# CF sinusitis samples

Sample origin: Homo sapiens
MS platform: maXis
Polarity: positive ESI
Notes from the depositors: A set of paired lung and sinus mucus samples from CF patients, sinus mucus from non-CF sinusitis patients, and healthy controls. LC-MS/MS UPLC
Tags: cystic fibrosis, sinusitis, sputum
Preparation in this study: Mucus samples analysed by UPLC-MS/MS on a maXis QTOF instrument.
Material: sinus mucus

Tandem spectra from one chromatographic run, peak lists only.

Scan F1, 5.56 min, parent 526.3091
strong (>30%): 133.0894 144.0775 177.1120 188.1024 191.7677 197.1125 204.0801 221.1339 388.9376 429.2304

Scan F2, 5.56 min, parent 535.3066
strong (>30%): 166.0923 188.1068 191.7704 210.1231 221.1376 235.7906 382.9674 443.1333 473.0182 513.6019

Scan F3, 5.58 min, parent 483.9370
strong (>30%): 124.0825 133.0877 144.0776 166.0919 177.1105 188.1011 232.1407 299.8193 312.8354 388.8984

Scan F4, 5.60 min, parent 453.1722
strong (>30%): 133.0870 284.1436 328.2340 353.9436 372.1937 381.3606 381.8466 383.1972 384.9211 453.1656

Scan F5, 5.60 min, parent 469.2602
strong (>30%): 102.0668 133.0848 144.0789 155.1024 210.1166 360.8740 376.8115 394.8608 467.2670 469.2577

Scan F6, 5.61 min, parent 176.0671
strong (>30%): 121.0314 134.9418 140.9606 149.0677 156.9654
medium (5-30%): 93.0427 97.9601 132.9929 155.9536 158.9716

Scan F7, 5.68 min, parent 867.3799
strong (>30%): 453.1732 454.1747
medium (5-30%): 453.3128 455.1722
weak (<5%): 129.1063 217.1361 254.1435 456.1747 477.3000 582.3343

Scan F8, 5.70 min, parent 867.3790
strong (>30%): 453.1703
medium (5-30%): 201.1396 204.0858 238.7950 243.0393 439.2415 454.1775 455.1765 540.2739 551.3442

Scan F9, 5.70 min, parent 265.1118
strong (>30%): 110.9766 135.0801 138.0347 178.0537 230.9324 241.9298
medium (5-30%): 133.0399 156.0505 195.9295 233.0513

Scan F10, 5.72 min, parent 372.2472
strong (>30%): 372.2466
medium (5-30%): 135.0851 144.0704 185.9125 269.9242 276.8927 320.8948 336.9007 356.2144 356.8956

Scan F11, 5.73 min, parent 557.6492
strong (>30%): 117.0976 133.0865 166.0918 177.1122 188.1061 221.1402 437.1968 557.6502
medium (5-30%): 161.0851 495.2753

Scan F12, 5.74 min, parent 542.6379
strong (>30%): 133.0855 144.0788 166.0929 210.1144 442.4858 481.4787 498.4963 498.9957 507.4928 542.6345
